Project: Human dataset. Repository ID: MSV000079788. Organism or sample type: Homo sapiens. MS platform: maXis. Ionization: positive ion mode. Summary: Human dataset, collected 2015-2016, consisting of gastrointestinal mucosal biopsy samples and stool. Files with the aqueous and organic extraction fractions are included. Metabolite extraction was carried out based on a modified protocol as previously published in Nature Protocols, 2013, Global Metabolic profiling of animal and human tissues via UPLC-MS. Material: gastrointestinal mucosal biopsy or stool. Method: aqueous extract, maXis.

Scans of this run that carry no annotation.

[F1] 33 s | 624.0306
622.029[100]; 558.015[3]; 540.006[11]
477.989[5]; 475.991[3]; 455.987[2]
393.970[3]

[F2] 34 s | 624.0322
622.028[100]; 558.013[4]; 540.004[11]
477.988[5]; 475.992[3]; 455.985[2]
393.969[3]

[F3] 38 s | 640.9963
621.045[24]; 620.941[24]; 619.961[22]
604.063[21]; 602.018[100]; 558.012[21]
542.000[22]; 509.036[21]; 492.392[21]
475.982[25]; 468.015[25]; 444.931[23]
442.669[27]; 433.103[21]; 342.263[22]
338.197[21]; 331.219[21]; 328.050[29]
319.184[22]; 253.082[20]; 184.948[22]
161.076[20]

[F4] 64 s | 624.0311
624.031[2]; 622.029[100]; 558.014[4]
540.005[11]; 477.988[4]; 475.991[3]
455.986[2]; 393.969[3]

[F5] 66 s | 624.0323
624.030[3]; 622.029[100]; 558.014[4]
540.004[12]; 477.987[5]; 475.992[3]
455.987[3]; 413.974[2]; 393.970[3]

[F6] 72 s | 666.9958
623.015[17]; 622.023[100]; 609.042[9]
602.017[17]; 574.120[8]; 558.019[10]
540.409[8]; 540.005[14]; 539.996[17]
539.033[8]; 435.978[7]; 393.953[7]
359.253[10]; 341.246[10]; 329.128[8]
269.942[7]; 261.984[8]; 221.946[9]
197.123[9]; 187.000[9]; 186.962[8]
96.082[8]

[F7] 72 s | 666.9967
656.984[11]; 628.219[9]; 623.021[13]
622.031[100]; 602.012[14]; 583.037[10]
540.000[19]; 520.015[10]; 477.997[12]
475.995[23]; 454.203[10]; 416.965[13]
413.983[18]; 395.964[11]; 368.009[12]
331.219[10]; 309.935[9]; 230.910[10]
222.895[13]; 211.856[12]; 203.141[9]
183.946[10]

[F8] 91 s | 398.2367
373.967[20]; 353.950[25]; 336.998[22]
336.011[13]; 331.960[13]; 331.950[11]
331.938[16]; 330.940[12]; 321.356[11]
316.980[11]; 296.982[11]; 295.984[17]
268.977[16]; 267.996[11]; 263.954[12]
247.934[25]; 176.983[12]; 133.969[26]
129.978[12]; 115.960[100]; 113.961[15]
68.998[11]

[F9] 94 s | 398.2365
394.965[19]; 393.967[17]; 336.992[15]
335.014[13]; 332.930[14]; 331.950[14]
298.971[18]; 295.978[17]; 274.926[16]
270.003[18]; 247.936[22]; 244.927[22]
243.939[20]; 241.980[15]; 229.925[17]
227.942[13]; 133.971[25]; 125.996[15]
116.959[16]; 115.958[100]; 109.106[14]
56.030[14]

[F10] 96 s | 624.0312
624.033[2]; 622.028[100]; 558.014[4]
540.005[11]; 477.987[5]; 475.992[3]
455.986[3]; 415.971[2]; 413.977[2]
393.969[3]

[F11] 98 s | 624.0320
622.029[100]; 558.012[4]; 540.004[11]
477.989[5]; 475.992[3]; 455.987[3]
415.970[2]; 393.970[3]

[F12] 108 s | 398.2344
393.967[15]; 373.957[19]; 336.946[10]
333.962[9]; 316.983[11]; 313.952[20]
310.016[9]; 295.974[19]; 293.999[9]
285.955[9]; 271.942[10]; 269.939[10]
269.081[9]; 247.937[10]; 226.952[9]
204.967[9]; 199.070[10]; 193.899[9]
151.988[10]; 133.969[29]; 115.960[100]
113.964[10]

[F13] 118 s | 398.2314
393.961[15]; 353.975[13]; 336.992[17]
331.947[30]; 329.961[13]; 317.958[14]
316.979[12]; 316.942[13]; 309.948[14]
296.965[13]; 295.981[21]; 290.922[14]
289.945[23]; 272.932[11]; 234.899[12]
227.924[15]; 223.011[12]; 147.956[11]
133.971[31]; 131.972[31]; 116.973[16]
115.957[100]

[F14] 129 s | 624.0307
624.030[2]; 622.029[100]; 558.014[4]
540.005[11]; 477.988[5]; 475.993[3]
455.985[2]; 413.976[2]; 393.970[3]

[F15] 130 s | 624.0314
624.031[2]; 622.028[100]; 558.015[4]
540.004[11]; 477.988[5]; 475.992[3]
455.985[2]; 413.976[2]; 393.969[4]

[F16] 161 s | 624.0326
622.029[100]; 558.015[4]; 540.004[11]
477.988[5]; 475.992[3]; 455.986[2]
413.976[2]; 393.969[3]

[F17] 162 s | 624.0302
622.028[100]; 558.014[3]; 540.005[10]
477.988[5]; 475.992[3]; 455.985[2]
393.969[3]

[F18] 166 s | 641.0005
603.072[17]; 602.021[100]; 562.025[18]
508.740[17]; 506.518[16]; 457.983[23]
455.981[16]; 450.845[16]; 423.211[15]
414.918[18]; 373.973[16]; 372.975[16]
363.432[18]; 311.032[28]; 306.996[16]
302.945[17]; 290.991[15]; 289.939[22]
224.953[15]; 174.947[15]; 166.166[15]
127.096[17]

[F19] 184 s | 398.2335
395.976[13]; 393.965[16]; 375.954[13]
373.957[15]; 365.215[13]; 355.201[13]
331.954[13]; 317.000[15]; 295.196[17]
271.934[12]; 269.943[11]; 249.910[12]
245.930[19]; 229.918[13]; 225.998[12]
204.974[12]; 195.110[13]; 141.032[11]
133.972[29]; 125.988[12]; 115.959[100]
98.959[16]

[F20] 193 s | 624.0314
624.031[2]; 622.028[100]; 558.014[4]
540.004[10]; 477.988[5]; 475.992[3]
455.986[2]; 393.969[3]

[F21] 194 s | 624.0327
624.033[2]; 622.029[100]; 558.015[4]
540.005[12]; 477.990[5]; 475.994[3]
455.987[3]; 415.971[2]; 393.971[3]

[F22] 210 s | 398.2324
393.960[15]; 373.963[12]; 371.962[14]
355.957[11]; 331.960[11]; 316.995[18]
311.938[11]; 287.956[12]; 278.030[10]
247.930[12]; 246.913[10]; 245.940[14]
243.940[12]; 204.972[12]; 180.942[10]
167.944[10]; 164.872[10]; 146.978[11]
140.995[13]; 134.977[11]; 133.971[17]
115.959[100]

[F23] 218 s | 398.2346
393.956[12]; 375.958[16]; 371.979[11]
331.219[16]; 315.193[11]; 309.981[12]
287.936[10]; 269.935[19]; 265.946[12]
254.933[15]; 247.936[15]; 246.922[10]
245.939[11]; 243.948[10]; 212.917[16]
183.947[12]; 183.015[10]; 133.972[11]
115.990[14]; 115.959[100]; 115.873[10]
113.963[17]

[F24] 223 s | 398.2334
386.693[15]; 371.982[13]; 355.958[26]
333.949[16]; 326.975[13]; 316.974[14]
313.941[16]; 291.948[14]; 288.913[20]
279.224[13]; 269.935[14]; 252.071[13]
248.915[13]; 247.932[35]; 246.909[13]
245.931[14]; 225.064[13]; 221.979[14]
176.122[16]; 133.969[20]; 126.979[14]
115.959[100]

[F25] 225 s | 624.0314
622.029[100]; 558.014[4]; 540.005[10]
477.988[5]; 475.993[3]; 455.988[2]
413.975[2]; 393.970[3]

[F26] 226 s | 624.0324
624.032[2]; 622.029[100]; 558.015[4]
540.004[12]; 477.988[5]; 475.994[3]
455.985[3]; 415.972[2]; 413.977[2]
393.969[3]

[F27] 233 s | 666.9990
624.014[21]; 623.023[30]; 622.026[100]
618.349[14]; 602.024[14]; 595.758[13]
593.741[13]; 540.005[27]; 519.010[14]
465.705[15]; 399.000[13]; 391.924[13]
328.872[13]; 321.895[15]; 321.021[15]
291.110[14]; 265.005[13]; 234.769[15]
220.085[13]; 154.087[13]; 141.006[13]
110.080[13]

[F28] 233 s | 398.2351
393.971[19]; 373.956[20]; 351.955[13]
319.176[15]; 316.978[14]; 294.934[12]
289.937[13]; 285.948[13]; 265.944[13]
254.948[14]; 247.972[11]; 247.930[23]
227.924[12]; 226.959[12]; 191.953[15]
184.025[11]; 156.025[11]; 150.896[12]
148.055[11]; 133.971[51]; 115.959[100]
113.964[18]

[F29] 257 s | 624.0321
624.030[2]; 622.029[100]; 558.015[4]
540.005[10]; 477.989[4]; 475.993[3]
455.986[2]; 415.972[2]; 393.968[3]

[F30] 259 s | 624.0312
624.034[2]; 622.029[100]; 558.015[4]
540.006[12]; 477.987[5]; 475.992[3]
455.985[3]; 415.971[2]; 413.976[2]
393.970[3]; 331.954[2]

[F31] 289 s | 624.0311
624.032[2]; 622.029[100]; 558.016[4]
540.005[12]; 477.988[5]; 475.993[3]
455.985[3]; 415.971[2]; 393.968[3]
331.953[2]

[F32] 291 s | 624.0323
624.032[2]; 622.029[100]; 558.017[4]
540.005[12]; 477.988[5]; 475.991[3]
455.986[3]; 393.970[3]

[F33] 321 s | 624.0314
624.033[2]; 622.029[100]; 558.016[4]
540.005[12]; 477.987[6]; 475.992[3]
455.986[3]; 415.972[2]; 413.978[2]
393.969[3]

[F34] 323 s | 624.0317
624.032[2]; 622.028[100]; 558.014[4]
540.005[12]; 477.988[5]; 475.994[3]
455.987[2]; 393.970[3]

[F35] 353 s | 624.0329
624.032[2]; 622.029[100]; 558.013[4]
540.005[13]; 477.988[5]; 475.992[3]
455.985[3]; 413.975[3]; 393.970[3]

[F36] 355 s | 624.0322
624.034[2]; 622.028[100]; 558.015[5]
540.005[12]; 477.988[5]; 475.993[3]
455.986[3]; 415.972[2]; 413.978[2]
393.969[3]

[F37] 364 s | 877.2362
820.467[18]; 373.172[21]; 316.130[18]
272.124[21]; 258.136[16]; 243.138[24]
233.096[27]; 225.102[21]; 201.124[24]
199.064[18]; 188.073[17]; 187.078[18]
185.164[17]; 175.091[18]; 170.059[17]
159.091[100]; 157.096[33]; 136.074[42]
132.081[24]; 130.066[29]; 129.101[61]
120.080[63]

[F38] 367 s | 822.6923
288.136[21]; 260.139[23]; 249.156[16]
231.119[15]; 226.119[20]; 215.140[14]
213.161[19]; 201.124[16]; 199.069[15]
185.165[17]; 173.125[17]; 170.062[14]
160.093[14]; 159.092[64]; 157.098[16]
142.068[14]; 136.076[24]; 132.079[18]
130.064[40]; 129.102[100]; 120.080[58]
104.053[17]

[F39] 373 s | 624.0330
624.034[2]; 622.029[100]; 558.016[4]
540.006[12]; 477.989[6]; 475.993[3]
455.986[3]; 413.977[2]; 393.971[4]

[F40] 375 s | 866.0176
316.127[29]; 288.135[26]; 276.171[22]
275.216[34]; 261.091[34]; 249.124[20]
244.090[19]; 243.144[21]; 235.108[29]
233.091[24]; 230.140[18]; 216.096[20]
215.140[30]; 185.166[20]; 175.091[21]
159.091[95]; 136.076[34]; 132.079[34]
130.064[42]; 129.102[100]; 120.080[55]
104.053[20]

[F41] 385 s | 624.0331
624.033[3]; 622.029[100]; 558.015[4]
540.005[13]; 477.989[6]; 475.992[3]
455.988[3]; 415.973[2]; 413.977[2]
393.970[4]

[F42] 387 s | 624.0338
624.032[2]; 622.029[100]; 558.016[5]
540.006[11]; 477.989[6]; 475.993[3]
455.987[2]; 413.976[2]; 393.970[3]

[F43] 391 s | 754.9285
743.372[25]; 729.930[27]; 644.009[27]
602.030[40]; 540.010[40]; 484.236[25]
412.178[25]; 401.171[25]; 241.135[28]
201.138[28]; 201.116[25]; 199.066[27]
187.102[29]; 183.153[29]; 167.081[25]
159.093[78]; 156.081[25]; 136.075[89]
129.102[100]; 120.082[59]; 116.068[25]
110.073[40]

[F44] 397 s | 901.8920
854.488[23]; 233.177[24]; 226.111[24]
217.131[29]; 215.148[33]; 213.077[22]
211.137[23]; 209.102[27]; 201.125[68]
199.109[22]; 197.163[23]; 189.084[27]
183.147[29]; 173.130[33]; 160.093[22]
159.092[52]; 157.132[38]; 136.077[57]
132.077[21]; 129.102[83]; 120.081[100]
110.070[34]

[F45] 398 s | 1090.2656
1047.592[50]; 1047.096[31]; 889.530[45]
889.022[37]; 824.500[35]; 823.997[40]
823.495[39]; 716.945[49]; 698.411[32]
630.908[31]; 364.150[45]; 273.155[33]
259.106[37]; 242.148[34]; 231.114[43]
205.099[31]; 201.122[36]; 199.073[32]
187.068[45]; 136.074[39]; 129.103[86]
120.080[100]

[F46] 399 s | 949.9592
716.933[27]; 502.264[30]; 376.177[29]
327.230[28]; 230.113[35]; 229.090[37]
227.102[36]; 219.111[31]; 217.100[28]
216.100[61]; 200.142[35]; 199.072[35]
187.141[27]; 186.124[42]; 185.128[37]
159.089[61]; 136.074[74]; 129.103[74]
121.083[31]; 120.082[100]; 119.046[35]
110.072[37]

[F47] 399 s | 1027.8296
772.988[25]; 622.018[32]; 504.247[29]
381.147[24]; 287.173[35]; 287.109[30]
271.147[29]; 229.096[43]; 227.104[29]
215.139[25]; 211.114[28]; 209.137[27]
201.110[35]; 187.107[26]; 187.077[32]
186.085[28]; 183.151[28]; 175.090[27]
136.073[37]; 129.103[50]; 120.080[100]
110.072[29]

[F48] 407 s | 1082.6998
1047.103[28]; 940.071[29]; 889.527[33]
889.004[30]; 840.379[27]; 824.018[32]
823.489[40]; 773.498[56]; 772.978[27]
716.959[28]; 713.816[27]; 630.910[30]
244.096[28]; 243.140[33]; 233.052[27]
216.097[39]; 215.142[31]; 201.125[40]
129.102[80]; 121.083[37]; 120.081[100]
110.074[26]

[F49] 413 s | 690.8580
582.023[20]; 285.138[22]; 284.124[26]
266.154[31]; 240.133[20]; 237.135[31]
227.101[25]; 221.132[18]; 213.087[24]
209.103[44]; 201.123[21]; 186.122[20]
185.162[19]; 185.126[21]; 185.092[19]
180.109[17]; 159.090[52]; 156.076[27]
136.076[58]; 129.102[84]; 120.081[88]
110.072[100]

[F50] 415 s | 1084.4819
1047.123[34]; 1047.083[26]; 894.504[27]
890.031[26]; 840.385[30]; 824.009[40]
823.512[49]; 716.939[36]; 716.449[45]
630.429[24]; 483.325[25]; 421.194[28]
356.136[29]; 342.174[24]; 277.119[42]
259.107[48]; 204.081[30]; 201.124[25]
171.079[28]; 129.102[56]; 120.081[100]
104.055[28]

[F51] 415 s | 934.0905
451.259[29]; 319.134[29]; 284.129[42]
240.132[33]; 237.136[43]; 226.118[32]
223.156[28]; 213.083[34]; 212.100[26]
201.124[40]; 191.122[27]; 186.122[35]
183.115[39]; 171.111[28]; 166.060[37]
159.092[34]; 136.075[66]; 130.065[30]
129.102[100]; 120.078[54]; 110.072[72]
103.053[33]

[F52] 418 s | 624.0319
624.033[3]; 622.030[100]; 558.016[4]
540.006[11]; 477.990[6]; 475.993[3]
455.986[3]; 413.977[2]; 393.971[3]

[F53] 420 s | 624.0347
624.034[2]; 622.030[100]; 558.017[4]
540.005[12]; 477.988[5]; 475.994[3]
455.988[3]; 415.973[3]; 413.975[2]
393.972[3]

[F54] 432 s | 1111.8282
624.574[32]; 528.279[29]; 519.182[30]
442.236[28]; 424.196[36]; 246.107[46]
244.093[49]; 232.105[29]; 229.082[54]
216.095[41]; 212.145[31]; 209.097[29]
201.122[36]; 197.135[34]; 173.081[30]
171.076[28]; 159.095[32]; 159.073[41]
155.079[33]; 136.076[75]; 129.102[70]
120.080[100]

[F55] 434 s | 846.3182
423.235[35]; 360.191[37]; 355.165[36]
329.123[34]; 326.159[33]; 284.136[35]
249.122[38]; 226.158[38]; 216.137[37]
215.144[38]; 213.082[40]; 212.103[37]
187.140[35]; 187.111[44]; 173.131[41]
159.092[71]; 143.120[35]; 136.076[50]
129.102[100]; 120.080[93]; 119.050[31]
110.071[39]

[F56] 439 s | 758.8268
630.858[22]; 328.171[23]; 284.131[23]
256.135[22]; 237.139[42]; 228.134[22]
226.119[24]; 215.141[36]; 187.069[33]
184.075[23]; 183.147[25]; 183.117[29]
171.079[22]; 159.093[50]; 143.069[24]
136.076[57]; 132.079[35]; 129.104[99]
129.067[27]; 121.085[21]; 120.081[76]
110.071[100]

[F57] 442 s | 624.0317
624.033[2]; 622.030[100]; 558.015[4]
540.006[13]; 477.989[6]; 475.994[4]
455.985[2]; 415.973[3]; 413.977[2]
393.970[4]; 331.953[2]

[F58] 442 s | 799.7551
506.766[31]; 503.261[32]; 468.246[33]
329.153[32]; 258.158[33]; 251.109[32]
201.121[31]; 197.124[32]; 189.086[34]
185.164[38]; 173.092[35]; 171.111[36]
159.087[58]; 153.101[38]; 143.117[45]
136.077[100]; 132.078[43]; 130.064[44]
129.101[81]; 120.080[94]; 110.072[90]
102.056[32]

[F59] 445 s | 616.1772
616.169[77]; 592.304[24]; 577.073[24]
557.151[100]; 540.008[30]; 539.292[22]
492.508[22]; 477.993[32]; 472.179[21]
470.811[21]; 442.196[24]; 408.747[22]
389.140[28]; 363.075[21]; 360.223[21]
289.978[25]; 220.106[23]; 204.987[22]
197.121[23]; 166.092[26]; 112.093[22]
110.072[28]

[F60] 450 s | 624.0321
624.027[2]; 622.029[100]; 558.017[5]
540.006[12]; 477.991[6]; 475.993[3]
455.987[3]; 415.972[2]; 413.977[2]
393.970[4]

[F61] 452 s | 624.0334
624.033[2]; 622.029[100]; 558.015[4]
540.004[11]; 477.989[5]; 475.993[3]
455.987[3]; 415.972[2]; 413.976[2]
393.971[3]

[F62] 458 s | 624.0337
624.033[2]; 622.030[100]; 558.017[4]
540.006[12]; 477.990[5]; 475.995[3]
455.986[3]; 415.973[3]; 393.971[3]

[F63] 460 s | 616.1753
616.173[100]; 614.192[21]; 558.163[22]
557.159[29]; 540.006[18]; 501.749[16]
498.152[23]; 497.001[16]; 479.159[16]
455.975[25]; 435.125[17]; 428.216[16]
408.836[19]; 387.072[20]; 333.960[17]
313.227[16]; 313.191[16]; 297.223[16]
287.098[19]; 276.214[21]; 236.111[18]
186.102[18]
